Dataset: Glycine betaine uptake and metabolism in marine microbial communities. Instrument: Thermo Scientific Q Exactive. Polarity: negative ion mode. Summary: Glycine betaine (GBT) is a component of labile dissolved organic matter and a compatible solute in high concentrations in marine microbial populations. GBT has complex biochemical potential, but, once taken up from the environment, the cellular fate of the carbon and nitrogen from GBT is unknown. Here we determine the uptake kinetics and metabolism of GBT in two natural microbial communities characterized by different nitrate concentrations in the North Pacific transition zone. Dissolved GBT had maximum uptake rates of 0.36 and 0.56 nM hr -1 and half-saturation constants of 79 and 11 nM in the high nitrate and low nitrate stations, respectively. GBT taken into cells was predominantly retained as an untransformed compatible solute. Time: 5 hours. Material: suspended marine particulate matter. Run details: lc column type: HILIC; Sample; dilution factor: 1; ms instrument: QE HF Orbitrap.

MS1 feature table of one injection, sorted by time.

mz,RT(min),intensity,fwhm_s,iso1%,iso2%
72.9918,0.08,1.1e6,5,-,-
140.0454,0.08,1.1e6,6,-,-
84.0190,0.08,9.6e5,4,-,-
74.0234,0.08,9.2e5,4,-,-
138.0297,0.08,9.1e5,4,-,-
114.0184,0.08,8.5e5,6,-,-
94.0285,0.08,8.4e5,5,-,-
117.0191,0.08,8.1e5,4,-,-
115.9195,0.08,7.3e5,4,-,-
87.0075,0.08,6.6e5,6,-,-
72.0078,0.08,6.5e5,43,-,-
112.9980,0.08,6.2e5,21,-,-
88.0027,0.08,5.6e5,8,-,-
154.0612,0.08,5.1e5,5,-,-
115.0024,0.08,4.9e5,12,-,-
112.0392,0.08,4.7e5,4,-,-
100.0027,0.08,4.5e5,6,-,-
110.0235,0.08,4.4e5,5,-,-
143.0351,0.08,4.4e5,6,-,-
87.0187,0.08,4.2e5,6,-,-
169.0511,0.08,3.9e5,8,-,-
112.0027,0.08,3.0e5,4,-,-
128.0341,0.08,2.8e5,5,-,-
112.0140,0.08,2.7e5,5,-,-
141.0193,0.08,1.9e5,5,-,-
162.8924,0.12,6.7e5,5,-,-
96.9685,0.12,4.5e5,9,-,-
159.8929,0.12,3.9e5,4,-,-
63.9912,0.12,2.2e5,4,-,-
101.0231,0.12,1.9e5,12,-,-
96.0555,0.13,8.4e5,10,-,-
108.0554,0.13,6.8e5,11,-,-
60.8694,0.13,6.8e5,5,-,-
256.2361,0.13,3.8e5,56,-,-
155.0353,0.13,3.3e5,7,-,-
188.0933,0.13,3.1e5,16,-,-
141.0004,0.13,3.0e5,12,-,-
283.6370,0.13,1.6e5,6,-,-
211.2818,0.13,1.6e5,12,-,-
210.0588,0.15,8.4e5,13,-,-
73.0156,0.15,3.1e5,10,-,-
112.9843,0.15,1.7e5,6,-,-
212.8719,0.15,1.5e5,7,-,-
283.6292,0.15,1.0e5,6,-,-
115.0751,0.16,4.4e5,5,-,-
227.9245,0.16,1.8e5,5,-,-
336.3272,0.16,1.6e5,13,-,-
201.9054,0.16,1.3e5,6,-,-
173.0823,0.18,7.7e5,14,-,-
135.0665,0.18,6.1e5,10,-,-
123.0664,0.18,5.4e5,7,-,-
162.0775,0.18,5.3e5,14,-,-
109.0508,0.18,3.3e5,16,-,-
164.0820,0.18,3.1e5,10,-,-
84.0442,0.18,2.0e5,8,-,-
187.0811,0.18,1.7e5,9,-,-
161.0823,0.20,6.6e5,9,-,-
148.0617,0.20,3.1e5,14,-,-
201.0888,0.20,2.6e5,13,-,-
134.0587,0.20,1.8e5,9,-,-
92.0493,0.20,1.8e5,47,-,-
99.0075,0.20,1.6e5,11,-,-
256.8464,0.20,1.2e5,13,-,-
60.8694,0.23,8.2e5,10,-,-
115.0289,0.23,2.6e5,22,-,-
60.9564,0.23,2.6e5,8,-,-
227.9192,0.23,2.2e5,8,-,-
154.0863,0.23,1.5e5,18,-,-
240.0890,0.23,1.4e5,7,-,-
264.1001,0.23,1.2e5,9,-,-
214.0806,0.26,2.9e5,16,-,-
183.0668,0.27,4.1e5,19,-,-
129.0910,0.27,2.1e5,19,-,-
239.1052,0.29,2.3e5,31,-,-
87.0438,0.30,5.5e5,85,-,-
311.1688,0.30,1.7e5,14,-,-
115.0389,0.30,1.4e5,25,-,-
227.9139,0.32,2.1e5,5,-,-
194.9051,0.34,5.8e5,52,-,-
164.0343,0.34,1.8e5,38,-,-
60.9565,0.35,3.0e5,23,-,-
128.0090,0.35,1.1e5,27,-,-
60.8694,0.37,5.9e5,4,-,-
131.0352,0.38,1.1e6,13,-,-
157.0510,0.38,9.7e5,12,-,-
147.0665,0.38,8.8e5,4,-,-
172.0620,0.38,6.0e5,12,-,-
149.0457,0.38,4.6e5,4,-,-
210.0779,0.38,3.2e5,20,-,-
111.0188,0.38,2.5e5,23,-,-
176.0820,0.38,1.8e5,15,-,-
122.0712,0.38,1.5e5,5,-,-
84.0441,0.38,1.4e5,6,-,-
229.0841,0.38,1.3e5,14,-,-
170.0463,0.38,9.0e4,7,-,-
177.0773,0.40,8.7e5,5,-,-
134.0712,0.40,5.6e5,13,-,-
213.0889,0.40,4.1e5,18,-,-
107.0368,0.40,3.6e5,14,-,-
185.0824,0.40,3.1e5,22,-,-
119.0239,0.40,2.7e5,8,-,-
96.0079,0.40,2.6e5,19,-,-
201.0775,0.40,2.3e5,26,-,-
227.9089,0.40,2.2e5,9,-,-
196.0621,0.40,2.1e5,8,-,-
243.0997,0.40,2.0e5,9,-,-
199.0731,0.40,1.9e5,18,-,-
147.0302,0.40,1.7e5,10,-,-
117.0446,0.40,1.7e5,10,-,-
139.0501,0.40,1.4e5,11,-,-
189.0886,0.40,1.3e5,10,-,-
180.0768,0.40,1.3e5,8,-,-
178.9021,0.43,1.1e5,6,-,-
241.0842,0.45,1.3e5,10,-,-
120.0191,0.45,1.0e5,9,-,-
60.9828,0.46,1.1e6,8,-,-
226.0539,0.46,3.9e5,49,-,-
169.0510,0.46,2.5e5,9,-,-
92.0323,0.46,2.2e5,11,-,-
237.0891,0.46,1.6e5,9,-,-
63.9994,0.48,1.6e5,8,-,-
68.0129,0.49,1.1e6,8,-,-
66.0085,0.49,8.8e5,10,-,-
138.0661,0.49,7.5e5,14,-,-
108.0191,0.49,5.1e5,5,-,-
61.0031,0.49,3.6e5,8,-,-
160.0619,0.49,3.5e5,7,-,-
138.0298,0.49,2.1e5,12,-,-
227.9042,0.49,2.0e5,7,-,-
203.0932,0.49,1.9e5,20,-,-
127.0501,0.49,1.7e5,9,-,-
191.0567,0.49,1.7e5,13,-,-
200.0570,0.49,1.5e5,10,-,-
560.8754,0.49,1.4e5,6,-,-
257.1153,0.49,1.4e5,10,-,-
149.0823,0.49,1.3e5,11,-,-
134.0587,0.49,1.2e5,9,-,-
172.0506,0.49,1.0e5,8,-,-
157.0148,0.51,6.7e5,299,-,-
173.0823,0.51,5.9e5,9,-,-
137.0457,0.51,2.0e5,6,-,-
100.0392,0.53,5.9e5,58,-,-
73.0282,0.53,5.0e5,66,-,-
227.2012,0.53,1.6e5,8,-,-
227.9007,0.56,1.9e5,5,-,-
95.9789,0.56,1.4e5,11,-,-
239.1397,0.56,1.0e5,8,-,-
61.0086,0.59,1.7e5,13,-,-
128.0342,0.59,1.3e5,39,-,-
193.0723,0.59,9.9e4,12,-,-
61.9981,0.60,2.0e5,10,-,-
325.1842,0.60,1.4e5,34,-,-
82.0285,0.62,8.0e5,7,-,-
134.0348,0.62,6.3e5,7,-,-
177.0774,0.62,5.1e5,7,-,-
93.0081,0.62,4.0e5,4,-,-
227.8971,0.62,2.3e5,8,-,-
195.9051,0.62,1.2e5,10,-,-
113.0344,0.64,1.6e5,9,-,-
102.0548,0.64,1.5e5,26,-,-
169.0511,0.64,1.3e5,6,-,-
174.0665,0.65,1.6e5,6,-,-
115.0024,0.65,1.2e5,10,-,-
68.0129,0.67,1.1e6,7,-,-
165.0773,0.67,2.3e5,18,-,-
162.9591,0.67,1.4e5,13,-,-
164.0455,0.67,1.4e5,10,-,-
61.0165,0.68,9.2e5,11,-,-
237.0888,0.68,1.4e5,6,-,-
60.9789,0.70,3.1e5,27,-,-
61.0174,0.71,6.2e5,6,-,-
60.8693,0.73,7.1e5,8,-,-
311.1685,0.75,1.9e5,34,-,-
186.0777,0.76,6.9e5,5,-,-
137.9394,0.76,1.5e5,29,-,-
122.9663,0.76,1.2e5,16,-,-
154.0864,0.78,1.6e5,14,-,-
227.8891,0.79,2.0e5,13,-,-
60.8694,0.82,8.4e5,4,-,-
227.8859,0.87,2.2e5,5,-,-
115.0024,0.89,1.4e5,7,-,-
61.0270,0.90,3.1e5,51,-,-
325.1841,0.90,1.4e5,17,-,-
60.9784,0.93,2.7e5,14,-,-
281.2483,0.93,1.4e5,12,-,-
60.9566,0.95,3.0e5,32,-,-
227.8817,0.95,1.9e5,14,-,-
95.9789,0.95,1.8e5,23,-,-
237.0891,0.95,1.7e5,11,-,-
188.0569,0.95,1.5e5,8,-,-
60.8693,0.96,7.5e5,12,-,-
118.0398,0.98,1.1e6,13,-,-
186.0778,0.98,9.8e5,14,-,-
198.0779,0.98,6.3e5,6,-,-
213.0884,0.98,5.3e5,7,-,-
189.0775,0.98,4.4e5,9,-,-
119.0603,0.98,3.6e5,10,-,-
185.0824,0.98,3.4e5,10,-,-
183.0668,0.98,3.4e5,15,-,-
158.0461,0.98,3.2e5,8,-,-
173.0460,0.98,2.8e5,6,-,-
201.0775,0.98,2.7e5,10,-,-
146.0348,0.98,2.5e5,10,-,-
204.0885,0.98,2.3e5,11,-,-
164.0820,0.98,2.2e5,13,-,-
191.0931,0.98,2.0e5,13,-,-
243.0996,0.98,2.0e5,12,-,-
227.1047,0.98,1.7e5,7,-,-
100.0028,0.98,1.6e5,31,-,-
117.0446,0.98,1.3e5,10,-,-
146.9650,0.98,9.9e4,8,-,-
80.0105,1.00,2.1e5,12,-,-
135.0301,1.00,1.1e5,6,-,-
157.0510,1.01,1.1e6,6,-,-
159.0666,1.01,1.1e6,9,-,-
111.0551,1.01,1.1e6,4,-,-
122.0347,1.01,1.0e6,5,-,-
147.0665,1.01,1.0e6,12,-,-
61.0166,1.01,9.8e5,5,-,-
124.0504,1.01,9.3e5,9,-,-
110.0347,1.01,9.2e5,4,-,-
60.9665,1.01,8.8e5,6,-,-
90.0085,1.01,8.0e5,5,-,-
65.9972,1.01,7.5e5,4,-,-
107.0238,1.01,7.2e5,5,-,-
93.0082,1.01,6.7e5,6,-,-
138.0661,1.01,6.7e5,5,-,-
108.0555,1.01,6.7e5,5,-,-
146.0713,1.01,6.4e5,8,-,-
97.0394,1.01,6.2e5,8,-,-
172.0620,1.01,6.2e5,9,-,-
173.0823,1.01,6.2e5,5,-,-
99.0187,1.01,6.0e5,8,-,-
162.0663,1.01,5.9e5,12,-,-
116.0242,1.01,5.4e5,8,-,-
93.0333,1.01,5.2e5,38,-,-
135.0665,1.01,5.1e5,7,-,-
121.0395,1.01,4.9e5,9,-,-
149.0459,1.01,4.5e5,10,-,-
76.9867,1.01,4.5e5,8,-,-
184.0621,1.01,4.0e5,6,-,-
125.0344,1.01,3.2e5,7,-,-
174.0776,1.01,3.2e5,12,-,-
135.0553,1.01,2.9e5,9,-,-
160.0619,1.01,2.9e5,13,-,-
152.0455,1.01,2.7e5,14,-,-
107.0368,1.01,2.7e5,6,-,-
151.0615,1.01,2.6e5,8,-,-
199.0732,1.01,2.2e5,8,-,-
113.0344,1.01,2.2e5,14,-,-
203.0929,1.01,2.1e5,11,-,-
94.0285,1.01,2.0e5,9,-,-
140.0455,1.01,2.0e5,6,-,-
176.0821,1.01,1.4e5,7,-,-
102.0548,1.04,1.6e5,8,-,-
87.0187,1.04,1.2e5,17,-,-
61.0175,1.06,2.4e5,5,-,-
61.0367,1.06,2.2e5,12,-,-
61.0094,1.06,1.5e5,11,-,-
147.0301,1.06,1.4e5,7,-,-
227.8769,1.07,2.3e5,8,-,-
141.0003,1.07,1.4e5,21,-,-
164.0455,1.07,1.3e5,7,-,-
129.0910,1.09,1.8e5,45,-,-
112.9844,1.11,9.4e4,10,-,-
60.8695,1.12,6.3e5,7,-,-
107.0432,1.15,9.0e5,8,-,-
134.0349,1.15,8.9e5,4,-,-
157.0510,1.15,7.5e5,4,-,-
148.0618,1.15,1.9e5,17,-,-
72.9918,1.15,1.4e5,13,-,-
69.0081,1.17,6.3e5,5,-,-
93.0082,1.17,4.4e5,17,-,-
227.8740,1.17,2.0e5,12,-,-
60.9667,1.20,1.1e6,5,-,-
61.0173,1.22,3.8e5,7,-,-
92.0493,1.22,1.7e5,68,-,-
60.8694,1.23,7.0e5,6,-,-
560.8756,1.26,1.8e5,19,-,-
90.0085,1.28,5.7e5,5,-,-
119.0603,1.28,3.5e5,7,-,-
158.0462,1.28,3.1e5,12,-,-
146.0350,1.28,2.5e5,6,-,-
60.9800,1.28,2.3e5,7,-,-
119.0239,1.28,2.3e5,7,-,-
63.9994,1.28,1.5e5,15,-,-
134.0348,1.29,1.1e6,7,-,-
82.0285,1.29,1.1e6,8,-,-
123.0552,1.29,1.1e6,7,-,-
118.0398,1.29,1.1e6,5,-,-
95.0238,1.29,1.0e6,4,-,-
150.0662,1.29,1.0e6,6,-,-
124.0504,1.29,9.4e5,7,-,-
177.0773,1.29,9.1e5,4,-,-
122.0347,1.29,8.9e5,7,-,-
138.0662,1.29,8.1e5,5,-,-
134.0711,1.29,8.1e5,3,-,-
173.0823,1.29,8.1e5,4,-,-
96.0555,1.29,7.7e5,4,-,-
172.0620,1.29,7.3e5,5,-,-
198.0778,1.29,7.1e5,5,-,-
108.0191,1.29,6.7e5,5,-,-
189.0774,1.29,6.7e5,5,-,-
175.0618,1.29,6.6e5,6,-,-
65.9972,1.29,6.5e5,7,-,-
116.0242,1.29,6.4e5,4,-,-
162.0663,1.29,6.4e5,8,-,-
108.0555,1.29,6.1e5,4,-,-
149.0458,1.29,6.1e5,4,-,-
146.0713,1.29,6.0e5,6,-,-
135.0665,1.29,5.9e5,5,-,-
144.0557,1.29,5.7e5,7,-,-
162.0775,1.29,5.5e5,5,-,-
99.0188,1.29,5.3e5,8,-,-
67.0289,1.29,5.2e5,8,-,-
123.0665,1.29,5.2e5,4,-,-
161.0459,1.29,5.1e5,5,-,-
202.0728,1.29,5.0e5,5,-,-
190.0727,1.29,5.0e5,8,-,-
97.0395,1.29,5.0e5,5,-,-
160.0619,1.29,4.7e5,6,-,-
210.0780,1.29,4.5e5,6,-,-
184.0621,1.29,4.5e5,5,-,-
161.0823,1.29,4.5e5,7,-,-
185.0825,1.29,4.4e5,4,-,-
174.0777,1.29,4.3e5,6,-,-
187.0618,1.29,4.3e5,5,-,-
121.0396,1.29,4.3e5,7,-,-
165.0772,1.29,4.1e5,12,-,-
183.0667,1.29,3.7e5,12,-,-
84.0191,1.29,3.6e5,7,-,-
160.0507,1.29,3.4e5,13,-,-
135.0553,1.29,3.4e5,6,-,-
164.0820,1.29,3.4e5,5,-,-
148.0617,1.29,3.2e5,9,-,-
203.0930,1.29,2.9e5,6,-,-
196.0623,1.29,2.8e5,4,-,-
228.0886,1.29,2.7e5,7,-,-
211.0731,1.29,2.5e5,8,-,-
169.0511,1.29,2.5e5,4,-,-
199.0732,1.29,2.5e5,11,-,-
152.0455,1.29,2.5e5,6,-,-
117.0185,1.29,2.4e5,7,-,-
98.0347,1.29,2.3e5,8,-,-
149.0823,1.29,2.0e5,8,-,-
94.0286,1.29,1.8e5,11,-,-
142.0401,1.29,1.7e5,16,-,-
140.0455,1.29,1.7e5,7,-,-
176.0821,1.29,1.7e5,4,-,-
174.0665,1.29,1.6e5,4,-,-
138.0298,1.29,1.6e5,10,-,-
122.0711,1.29,1.6e5,10,-,-
251.1048,1.29,1.5e5,9,-,-
167.0567,1.29,1.5e5,5,-,-
164.0456,1.29,1.4e5,17,-,-
101.0344,1.29,1.1e5,4,-,-
243.0996,1.31,1.6e5,14,-,-
228.9316,1.34,1.8e5,13,-,-
60.9667,1.36,9.4e5,3,-,-
61.0164,1.36,6.2e5,10,-,-
115.0389,1.37,1.1e5,18,-,-
60.9780,1.39,1.7e5,33,-,-
102.0548,1.39,1.1e5,23,-,-
146.0713,1.40,5.5e5,6,-,-
225.0889,1.40,5.2e5,7,-,-
213.0886,1.40,4.7e5,10,-,-
162.0775,1.40,4.1e5,6,-,-
216.0885,1.40,4.1e5,7,-,-
89.0132,1.40,3.8e5,19,-,-
187.0617,1.40,3.8e5,9,-,-
200.0935,1.40,3.6e5,5,-,-
173.0459,1.40,3.4e5,6,-,-
156.0557,1.40,3.3e5,4,-,-
239.1055,1.40,3.3e5,6,-,-
133.0396,1.40,3.2e5,11,-,-
201.0776,1.40,3.1e5,21,-,-
158.0714,1.40,2.8e5,12,-,-
188.0932,1.40,2.7e5,6,-,-
237.0891,1.40,2.4e5,11,-,-
218.1042,1.40,2.0e5,8,-,-
61.0046,1.40,1.9e5,9,-,-
108.0554,1.42,3.5e5,8,-,-
139.0501,1.42,9.6e4,7,-,-
60.8694,1.43,7.6e5,4,-,-
227.8658,1.43,1.6e5,10,-,-
188.9387,1.43,1.5e5,21,-,-
239.1397,1.43,1.1e5,8,-,-
167.0566,1.45,8.7e4,8,-,-
61.0167,1.48,9.8e5,5,-,-
60.9665,1.48,8.7e5,6,-,-
336.3272,1.48,1.2e5,32,-,-
130.0399,1.50,8.8e5,4,-,-
157.0509,1.50,7.0e5,4,-,-
227.8699,1.50,1.9e5,23,-,-
325.1842,1.51,1.5e5,12,-,-
63.9994,1.51,1.5e5,12,-,-
60.8695,1.53,8.1e5,9,-,-
61.0093,1.53,1.5e5,8,-,-
61.0358,1.56,3.5e5,69,-,-
61.0270,1.56,3.2e5,23,-,-
